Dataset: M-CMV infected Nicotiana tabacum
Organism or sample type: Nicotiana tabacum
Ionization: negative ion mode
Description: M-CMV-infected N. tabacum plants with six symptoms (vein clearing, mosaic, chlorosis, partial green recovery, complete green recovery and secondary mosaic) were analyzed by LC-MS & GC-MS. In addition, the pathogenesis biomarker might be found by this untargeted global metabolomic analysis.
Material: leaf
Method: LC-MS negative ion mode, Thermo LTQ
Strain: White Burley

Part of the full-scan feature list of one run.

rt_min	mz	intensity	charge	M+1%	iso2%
2.41	299.1	1.3e4	1	15	-
2.43	337.1	6.9e4	1	18	3
2.46	421.1	5.4e4	1	19	9
2.48	515.0	7.7e3	1	28	-
2.48	369.1	7.3e3	1	18	-
2.50	351.2	2.7e4	-	-	-
2.53	191.0	2.1e5	1	11	2
2.53	352.8	8.4e4	1	15	3
2.53	707.7	1.7e4	1	25	-
2.53	352.1	1.3e4	-	-	-
2.55	367.1	8.7e3	1	21	-
2.57	126.1	1.9e4	1	16	-
2.57	285.0	1.4e4	1	16	-
2.57	467.3	9.9e3	1	24	10
2.62	214.1	7.9e3	-	-	-
2.63	371.2	7.3e4	1	18	4
2.64	191.0	1.1e4	-	-	-
2.64	354.7	2.1e4	1	17	5
2.64	269.2	1.3e4	1	19	-
2.64	859.3	9.6e3	1	40	9
2.65	311.0	1.4e4	1	18	9
2.68	319.0	1.8e4	1	19	-
2.69	431.2	5.4e4	1	21	5
2.72	261.1	5.5e4	1	15	2
2.74	175.0	1.9e4	1	10	-
2.74	319.0	1.4e4	1	17	11
2.75	387.1	7.9e3	1	25	-
2.75	243.2	7.6e3	1	15	-
2.77	683.1	9.1e3	1	29	8
2.78	472.3	8.3e3	1	31	-
2.83	203.0	1.7e4	1	13	-
2.83	475.0	7.7e3	1	35	-
2.83	171.1	3.1e4	1	14	-
2.92	686.3	4.4e4	1	35	10
2.92	401.1	3.4e4	1	30	11
2.93	198.1	1.5e6	1	10	-
2.93	200.1	4.6e5	1	11	1
2.93	396.9	1.7e5	1	26	-
2.93	398.9	1.1e5	1	20	-
2.93	293.2	4.2e4	1	16	-
2.93	600.1	3.5e4	1	29	-
2.93	419.2	1.4e4	1	26	-
2.93	618.2	1.3e4	1	38	-
2.93	620.2	1.3e4	1	43	-
2.93	243.9	1.2e4	1	23	-
2.93	602.1	1.1e4	1	28	-
2.93	216.2	7.9e3	1	24	-
2.93	175.2	7.5e3	1	21	-
2.94	282.0	8.4e3	-	-	-
2.94	421.2	8.1e3	1	34	21
2.94	821.1	8.1e3	1	57	-
2.94	467.9	6.5e4	1	24	-
2.94	269.1	5.0e4	1	19	6
2.94	469.9	2.4e4	1	22	5
2.95	702.3	8.6e4	1	38	11
2.98	681.1	3.5e4	1	33	9
2.98	427.1	7.9e3	-	-	-
3.01	220.1	1.3e4	1	20	-
3.03	716.2	2.1e4	1	37	-
3.04	215.1	4.6e4	1	13	3
3.09	686.3	3.5e4	1	37	9
3.09	716.3	2.9e4	1	30	10
3.09	385.2	1.2e4	1	18	-
3.09	403.3	8.0e3	-	-	-
3.09	702.3	3.3e4	1	35	8
3.14	387.2	1.4e4	1	23	7
3.14	225.1	1.3e4	-	-	-
3.14	431.0	7.9e3	1	19	-
3.17	242.1	4.0e5	1	13	-
3.17	244.0	3.9e5	1	10	1
3.17	486.8	6.8e4	1	21	-
3.17	488.8	2.6e4	1	20	5
3.17	485.0	2.2e4	-	-	-
3.17	484.4	1.2e4	-	-	-
3.17	555.9	1.1e4	1	43	-
3.17	557.9	9.2e3	1	31	-
3.17	509.1	8.7e3	1	21	-
3.18	716.3	5.1e4	1	37	12
3.18	486.1	1.2e4	-	-	-
3.18	779.9	8.3e3	1	54	16
3.19	226.2	1.6e4	-	-	-
3.20	339.2	8.9e3	1	25	-
3.24	698.3	4.1e4	1	36	13
3.24	535.3	3.0e4	1	27	7
3.26	413.2	9.6e3	1	24	-
3.31	417.2	1.4e4	1	27	-
3.35	821.3	2.0e4	1	39	12
3.37	417.3	3.8e4	1	23	8
3.45	449.3	1.5e4	1	24	12
3.46	837.2	1.4e4	1	37	14
3.46	411.0	1.7e4	1	22	-
3.46	454.8	1.0e4	1	28	-
3.51	484.1	1.1e4	1	20	-
3.53	647.1	7.3e3	1	43	11
3.54	299.3	2.7e4	1	18	-
3.59	431.3	3.1e4	1	24	-
3.60	299.3	1.2e4	1	18	12
3.60	835.4	1.1e4	1	54	-
3.64	431.4	7.8e4	1	24	5
3.64	413.2	1.2e4	1	28	-
